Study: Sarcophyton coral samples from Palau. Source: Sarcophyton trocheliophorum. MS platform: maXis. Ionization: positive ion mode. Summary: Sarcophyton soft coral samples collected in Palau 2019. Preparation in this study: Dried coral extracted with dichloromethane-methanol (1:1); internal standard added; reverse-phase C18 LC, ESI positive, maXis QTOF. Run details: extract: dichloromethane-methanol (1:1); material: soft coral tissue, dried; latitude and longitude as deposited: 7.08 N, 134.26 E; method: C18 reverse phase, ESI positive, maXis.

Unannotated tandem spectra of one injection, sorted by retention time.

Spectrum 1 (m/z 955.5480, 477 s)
{"mzs": [184.0530,333.2326,341.1995,347.0874,390.0270,517.2727,518.4865,679.3307,680.2757,680.3318,681.3309,793.4937,794.5062,953.6080,955.5464], "intensities": [1,1,1,1,1,1,1,13,1,3,1,1,1,1,100]}

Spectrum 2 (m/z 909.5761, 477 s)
{"mzs": [104.0802,184.0535,207.9801,390.0259,459.3037,460.3078,473.2495,501.2426,587.5583,653.3118,655.3230,849.5586,851.5623,852.5826,905.5281,906.5334,907.5371,909.5753], "intensities": [5,6,4,10,16,7,5,7,4,4,5,10,11,4,42,80,32,100]}

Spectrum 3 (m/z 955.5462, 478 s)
{"mzs": [339.1810,347.0851,390.0273,517.2747,518.4915,541.3651,639.3998,653.3112,654.3279,679.3298,680.3336,681.3375,793.4885,794.4991,955.5450], "intensities": [1,1,1,1,1,1,1,1,1,10,4,1,1,1,100]}

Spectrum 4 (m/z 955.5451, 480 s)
{"mzs": [184.0558,347.0859,390.0263,491.2551,541.3646,653.3154,654.3123,655.3152,705.3463,706.3503,793.4856,794.4960,955.5447], "intensities": [1,1,1,1,1,7,2,1,3,1,2,1,100]}

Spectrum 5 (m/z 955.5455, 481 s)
{"mzs": [184.0521,331.2250,365.1000,390.0284,405.1239,440.3225,451.2564,491.2695,519.4947,541.3705,542.3776,587.5486,639.4020,641.4135,643.4358,653.3153,654.3199,655.3281,679.3311,705.3485,706.3691,793.4902,794.4904,795.5084,952.6463,953.5712,955.5472], "intensities": [1,1,1,2,1,1,1,1,1,3,1,1,1,1,1,9,3,1,1,4,1,2,1,1,1,1,100]}

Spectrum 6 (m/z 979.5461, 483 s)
{"mzs": [93.0415,111.0200,158.9437,167.9883,184.0534,201.1083,257.1360,341.1919,343.2122,344.1918,359.2525,365.0961,405.1305,515.2606,520.5118,541.3658,543.3054,613.4336,643.4288,649.3957,655.4112,669.6257,677.3183,678.3170,679.3306,705.3508,706.3503,707.3523,817.4932,818.4897,819.5030,856.6785,977.5800,977.6762,977.7661,979.5447], "intensities": [1,1,1,1,2,1,1,1,1,1,1,1,2,2,2,2,1,1,1,1,1,1,7,3,1,7,3,1,2,2,1,1,1,1,1,100]}

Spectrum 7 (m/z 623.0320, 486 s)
{"mzs": [125.9662,269.9245,289.9308,290.9161,291.9266,329.9490,331.9440,351.9523,373.9569,393.9635,413.9703,415.9671,455.9809,457.9786,475.9901,477.9850,540.0037,541.0074,558.0163,623.0316], "intensities": [4,4,7,4,4,5,9,9,5,17,10,11,20,5,18,35,89,11,29,100]}

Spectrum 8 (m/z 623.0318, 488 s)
{"mzs": [287.9364,289.9322,290.9148,329.9463,331.9447,351.9506,353.9472,373.9583,393.9641,413.9691,415.9664,455.9832,457.9798,475.9895,477.9854,540.0041,541.0046,558.0151,559.0170,623.0319], "intensities": [4,5,5,4,9,7,5,5,17,13,13,16,4,21,33,92,9,29,4,100]}

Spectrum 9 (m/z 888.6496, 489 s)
{"mzs": [104.0805,113.1055,184.0544,207.9810,264.2546,350.0332,357.2736,368.0404,375.2847,431.3127,464.3478,482.3560,483.3548,500.4876,501.4887,502.4956,510.3903,511.3949,512.3937,518.4892,519.4926,520.5079,521.5073,522.5212,544.3127,572.3467,683.5995,701.6091,702.6133,703.6104,869.5510,870.6337,871.6456,885.5979,886.6251,888.6506], "intensities": [46,2,34,4,3,6,3,6,5,3,3,26,8,4,3,11,23,9,3,8,5,21,7,5,5,7,2,24,7,3,3,8,4,3,12,100]}

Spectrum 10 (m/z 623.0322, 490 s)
{"mzs": [269.9222,289.9314,331.9429,351.9498,393.9636,395.9615,413.9720,415.9664,455.9823,457.9749,475.9895,477.9861,540.0037,541.0057,558.0161,623.0324], "intensities": [4,6,9,8,20,4,11,11,15,4,18,32,86,9,29,100]}

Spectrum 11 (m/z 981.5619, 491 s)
{"mzs": [184.0534,333.2327,334.2384,517.2725,679.3307,680.3376,681.3400,705.3475,706.3542,819.4955,820.5125,981.5615], "intensities": [1,1,1,1,7,3,1,2,1,1,1,100]}

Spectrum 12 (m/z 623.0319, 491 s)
{"mzs": [289.9320,290.9154,331.9444,351.9524,393.9631,413.9717,415.9669,455.9834,457.9762,475.9898,477.9869,540.0039,541.0071,558.0142,623.0322], "intensities": [5,4,8,6,15,10,10,14,5,13,26,75,8,25,100]}

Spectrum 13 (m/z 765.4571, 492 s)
{"mzs": [184.0540,489.2413,517.2756,709.5129,763.4955,765.4579], "intensities": [100,10,8,5,11,58]}

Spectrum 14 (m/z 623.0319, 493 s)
{"mzs": [289.9300,331.9440,333.9379,351.9519,353.9450,373.9543,393.9630,413.9706,415.9663,455.9814,475.9904,477.9862,540.0040,541.0082,558.0150,623.0310], "intensities": [5,7,4,5,4,4,19,11,11,14,16,29,78,10,26,100]}

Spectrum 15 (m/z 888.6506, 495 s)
{"mzs": [85.0717,104.0804,105.0852,184.0537,185.0573,207.9839,264.2559,350.0263,368.0421,375.2813,462.3125,482.3546,483.3585,492.3723,500.4852,502.4961,503.4954,510.3896,511.3881,518.4863,519.4912,520.5068,521.5080,522.5245,544.3235,572.3495,683.5994,686.6151,701.6052,702.6073,703.6163,719.6130,870.6332,871.6401,886.6255,888.6493], "intensities": [4,54,6,29,4,4,6,3,12,4,3,27,11,4,4,5,5,28,8,6,5,33,11,4,5,4,5,4,20,8,4,7,13,6,13,100]}

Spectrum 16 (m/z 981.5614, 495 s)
{"mzs": [241.1437,258.0905,285.2008,305.9643,385.1759,420.1763,444.1849,462.1967,495.1040,503.3698,679.3275,680.3298,705.3501,708.2841,819.5416,918.5660,977.6415,978.5399,978.6291,979.5331,979.6384,981.5623], "intensities": [2,2,2,2,3,2,2,3,2,2,3,4,2,2,2,2,2,3,3,3,5,100]}

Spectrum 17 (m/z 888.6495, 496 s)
{"mzs": [104.0798,184.0555,207.9789,264.2550,305.1974,305.9708,350.0326,368.0433,375.2812,433.2973,482.3570,483.3603,502.4968,503.5063,510.3904,511.3929,518.4896,519.4921,520.5015,521.5059,522.5201,572.3538,573.3702,591.2569,602.3865,683.5973,684.6102,686.6089,701.6047,702.6118,719.6386,868.6104,870.6513,871.6399,886.6248,888.6509], "intensities": [43,23,6,5,3,4,3,9,4,3,26,11,10,4,22,7,5,5,23,7,4,3,3,4,3,8,3,3,25,12,4,4,9,8,8,100]}

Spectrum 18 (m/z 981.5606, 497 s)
{"mzs": [157.0798,159.0951,169.0790,184.0531,308.2172,309.2054,313.2607,342.2065,343.2298,385.2661,451.3177,462.1951,521.5064,606.3013,619.3519,653.3211,654.3152,679.3414,680.3411,731.3594,732.3807,819.5178,841.5391,918.5652,979.5210,979.6182,979.7700,981.5613], "intensities": [1,1,1,2,1,1,1,1,1,1,1,1,1,1,1,3,1,1,1,4,1,1,1,2,1,1,1,100]}

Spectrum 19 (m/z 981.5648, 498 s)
{"mzs": [104.0799,119.0601,175.1251,184.0544,199.1328,286.9842,307.2190,327.1869,337.2232,419.2490,444.1831,485.0353,583.2587,589.3792,653.3126,679.3309,680.4199,701.5565,731.3591,732.3723,768.5940,977.6231,978.6606,978.8302,979.5345,979.6483,979.6927,981.5599], "intensities": [2,2,2,4,2,2,2,3,2,2,3,2,2,2,6,3,2,2,9,2,2,2,3,2,3,2,2,100]}

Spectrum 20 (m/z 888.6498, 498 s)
{"mzs": [85.0729,104.0803,113.1058,132.0780,184.0539,207.9784,280.2485,305.1977,309.2292,311.2527,350.0297,368.0463,375.2782,462.3192,464.3388,482.3568,483.3610,502.4987,510.3896,511.3911,518.4930,519.4937,520.5038,521.5115,544.3204,572.3520,683.5978,701.6080,702.6181,759.5284,818.6140,868.6148,870.6340,871.6443,886.6337,888.6506], "intensities": [3,44,3,4,39,5,6,6,5,5,8,10,6,3,3,34,6,10,22,8,6,5,34,11,4,5,5,25,12,4,5,5,7,6,8,100]}

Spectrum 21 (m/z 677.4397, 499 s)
{"mzs": [119.0614,121.0784,133.0786,175.0884,176.0979,191.0471,191.0854,201.0689,264.2519,285.1377,297.1684,299.1490,301.1643,309.2147,309.2859,317.1608,327.2195,339.1842,341.1982,342.2066,343.2155,344.2184,345.1960,355.1807,356.1867,357.1937,359.2093,360.2173,371.1735,531.5259,549.5343,550.5505,659.4216,674.4384,675.4216,677.4479], "intensities": [10,9,10,10,30,12,22,9,9,12,9,13,13,9,10,30,12,37,44,12,100,41,19,13,11,19,24,22,29,27,16,14,10,15,69,19]}

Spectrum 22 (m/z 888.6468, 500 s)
{"mzs": [99.0909,104.0797,132.0768,184.0543,207.9785,305.1990,309.2275,311.2480,313.2634,350.0244,368.0322,482.3550,483.3615,492.3834,500.4830,502.4911,510.3895,511.3930,518.4933,520.5066,521.5051,522.5189,572.3474,573.3488,683.6078,701.6108,702.6201,703.6224,818.6099,870.6385,871.6408,884.6198,885.5781,885.6987,886.6135,888.6516], "intensities": [3,53,3,23,4,5,4,4,6,5,5,34,10,4,7,5,27,9,9,19,8,4,4,4,6,23,11,5,4,10,9,4,4,5,6,100]}

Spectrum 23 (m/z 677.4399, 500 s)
{"mzs": [157.0793,175.0903,176.0990,177.0697,177.1048,184.8745,191.0525,191.0873,200.9329,203.0463,233.0995,263.1187,264.2527,285.1354,299.1504,300.1558,301.1608,317.1666,318.1613,325.2022,339.1864,341.1975,343.2153,344.2169,345.1968,355.1804,357.1938,359.2100,360.2188,548.3004,549.5429,550.5494,617.3840,674.4224,675.4223,677.4376], "intensities": [7,17,14,9,7,9,12,14,9,9,8,9,8,14,12,13,11,21,7,7,25,38,100,26,16,12,24,19,23,8,13,8,7,14,42,22]}

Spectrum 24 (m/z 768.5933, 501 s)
{"mzs": [184.0541,185.0571,491.2585,515.2592,765.4565,766.4612,768.5944], "intensities": [100,7,4,7,33,18,7]}

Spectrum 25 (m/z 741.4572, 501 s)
{"mzs": [184.0543,313.2612,491.2594,555.4962,708.4667,708.9699,738.5504,739.5519,741.4548], "intensities": [100,6,13,6,9,8,8,5,61]}

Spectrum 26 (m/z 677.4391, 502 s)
{"mzs": [95.0575,147.0929,175.0896,176.0973,184.8693,191.0491,191.0862,262.2381,264.2548,265.2609,299.1515,317.1666,327.2216,339.1812,340.1836,341.1991,343.2149,344.2202,355.1876,355.2269,356.1821,357.2008,359.2074,360.2148,361.2261,507.2685,531.5270,532.5281,549.5360,550.5554,643.4314,674.4344,674.5337,675.4196,675.5126,677.4412], "intensities": [8,8,20,14,8,12,17,14,15,11,13,32,10,23,10,30,100,25,8,8,8,12,25,23,14,13,25,8,14,22,9,14,9,34,8,19]}

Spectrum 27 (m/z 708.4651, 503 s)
{"mzs": [84.9997,107.0610,149.0355,151.0542,166.0677,175.0935,184.0523,185.0657,205.1351,227.1664,234.1332,237.1012,256.2863,319.9346,327.2202,343.2128,355.1780,365.2923,367.3105,368.3135,369.1995,371.2102,372.2135,373.1857,383.3604,387.2023,388.2115,389.2201,424.2154,673.4144,705.4229,705.5226,705.5803,706.4478,706.5054,708.4650], "intensities": [6,3,4,4,3,3,4,3,3,4,3,3,3,3,4,6,3,15,6,3,5,5,3,4,3,4,8,4,8,4,11,4,3,9,5,100]}

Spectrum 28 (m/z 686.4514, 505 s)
{"mzs": [85.0002,117.0659,144.0825,149.0767,301.2064,311.1447,311.1841,339.1848,340.1861,341.2001,342.2043,355.1788,355.2141,357.1815,359.2045,367.3097,368.3118,369.1995,370.2070,370.2484,371.2201,372.2188,373.1876,385.1821,387.2316,389.2416,500.4865,625.4175,627.4367,682.6005,683.4572,683.6011,684.3906,684.4822,684.6058,686.4516], "intensities": [2,3,2,3,2,2,3,12,5,23,3,4,2,3,2,26,6,2,3,2,4,3,2,2,2,2,2,2,3,3,7,20,2,3,11,100]}

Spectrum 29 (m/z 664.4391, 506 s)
{"mzs": [133.0617,175.0884,227.1226,287.1122,323.1914,325.1968,327.2180,333.1937,337.1673,339.1798,341.1998,342.2048,343.2147,344.2199,355.1778,357.1955,358.2053,359.2119,360.2228,361.2234,367.3091,373.1888,375.2066,376.2081,397.2293,401.2313,452.2877,494.2887,505.3275,533.3175,643.4328,644.4425,645.4557,661.4465,662.4521,664.4390], "intensities": [3,4,3,3,3,5,9,3,4,4,14,3,15,6,3,7,4,17,4,3,12,7,3,3,4,3,5,3,3,4,7,5,3,56,26,100]}

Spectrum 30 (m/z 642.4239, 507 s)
{"mzs": [109.0752,133.0593,260.2248,262.2404,264.2554,280.2518,324.1962,325.1999,327.2193,334.3003,338.1741,339.1810,341.1986,343.2114,355.1784,356.1825,357.1914,388.1971,498.4637,499.4678,500.4775,501.4825,502.4959,503.4952,516.4748,517.4781,518.4903,519.4940,520.5080,521.5081,522.5240,623.4833,639.4094,640.4157,640.5648,642.4240], "intensities": [2,2,5,4,5,4,10,9,3,2,2,5,7,2,13,3,5,2,9,5,6,2,10,2,23,7,11,4,11,4,2,2,8,4,3,100]}

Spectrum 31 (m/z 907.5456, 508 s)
{"mzs": [104.0795,184.0535,207.9813,313.2661,347.0889,390.0248,538.5138,651.2997,652.3080,659.3655,660.3687,745.4922,746.4852,851.5589,907.5457], "intensities": [1,1,1,1,1,1,1,3,1,6,2,1,1,1,100]}

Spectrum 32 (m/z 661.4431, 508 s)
{"mzs": [135.0945,147.0951,147.9899,229.1061,278.2740,299.1520,301.1633,315.1867,325.2057,327.1808,327.2188,329.2020,339.1847,340.1888,341.1985,342.2027,343.2143,355.1769,356.1832,357.1945,358.2058,359.2114,360.2148,371.1771,373.1843,375.2079,493.2846,516.5096,534.5157,535.5295,538.4564,641.4256,658.4467,658.5315,659.4313,661.4393], "intensities": [10,16,14,14,13,14,13,13,17,12,27,14,16,16,37,13,35,22,10,30,12,28,10,10,10,19,21,18,21,13,21,10,45,15,100,69]}

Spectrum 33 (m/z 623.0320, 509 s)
{"mzs": [269.9247,289.9315,290.9154,331.9444,351.9506,353.9458,393.9634,413.9715,415.9649,455.9836,457.9771,475.9892,477.9847,478.9883,540.0036,541.0059,558.0150,559.0159,620.4103,620.9124,621.4164,623.0315], "intensities": [4,5,4,8,7,4,20,11,12,16,4,17,29,4,77,9,32,4,35,29,13,100]}

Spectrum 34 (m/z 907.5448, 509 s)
{"mzs": [85.0720,104.0798,132.0779,184.0565,207.9811,208.9918,282.9626,313.2616,314.2696,321.3057,361.2617,390.0267,423.2214,445.2617,489.2526,538.5170,540.5207,651.2971,652.2990,659.3619,660.3594,661.3669,709.5382,723.5815,745.4854,746.4790,767.4789,768.4634,769.4871,851.5616,886.5850,904.5885,904.6450,904.7828,905.7847,907.5441], "intensities": [1,1,1,1,2,1,1,2,1,1,1,1,1,1,1,1,1,3,1,9,2,1,1,1,2,1,1,1,1,2,1,1,1,1,1,100]}

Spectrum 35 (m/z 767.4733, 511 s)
{"mzs": [184.0541,185.0580,491.2576,492.2609,517.2734,518.2775,765.5135,767.4735], "intensities": [52,3,14,4,12,3,4,100]}

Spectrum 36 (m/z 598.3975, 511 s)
{"mzs": [123.0922,135.0948,147.0974,171.0988,173.0759,173.1107,187.1337,189.1442,195.0971,197.1079,199.1273,201.1489,205.1060,223.1306,233.0956,264.2689,283.1933,293.2000,297.1718,301.0536,301.1671,307.1637,311.2113,315.1814,339.1826,355.1833,355.2273,357.0585,421.2321,439.2238,555.4082,583.4186,595.4377,596.4378,596.4921,598.3970], "intensities": [1,1,2,1,1,1,1,1,1,1,1,1,1,1,1,1,1,1,1,1,1,1,1,1,1,1,1,1,1,1,1,1,4,2,4,100]}

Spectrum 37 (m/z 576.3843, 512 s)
{"mzs": [119.0577,133.0670,147.0931,157.0816,161.1082,166.0682,173.1135,177.0923,188.0861,195.0967,213.1490,223.1335,243.1580,263.1448,265.1798,267.1964,301.2133,317.1939,339.1743,537.3145,573.3878,574.4097,576.3831], "intensities": [1,1,1,1,1,1,1,1,1,1,1,1,1,1,1,1,1,1,1,1,1,1,100]}

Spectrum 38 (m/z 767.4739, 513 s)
{"mzs": [184.0545,185.0573,491.2585,517.2734,767.4747], "intensities": [100,6,8,5,44]}

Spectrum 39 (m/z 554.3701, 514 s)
{"mzs": [89.0295,133.0638,147.0949,177.0922,199.1286,215.1264,225.1476,296.3186,355.0568,503.3332,543.3839,551.3351,551.3951,551.6286,552.3335,552.6077,554.3696], "intensities": [1,1,1,1,1,1,1,1,1,1,1,1,1,3,1,4,100]}

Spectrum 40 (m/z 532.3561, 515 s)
{"mzs": [89.0325,90.9484,133.0616,513.3644,529.2264,532.3560], "intensities": [1,1,1,1,1,100]}
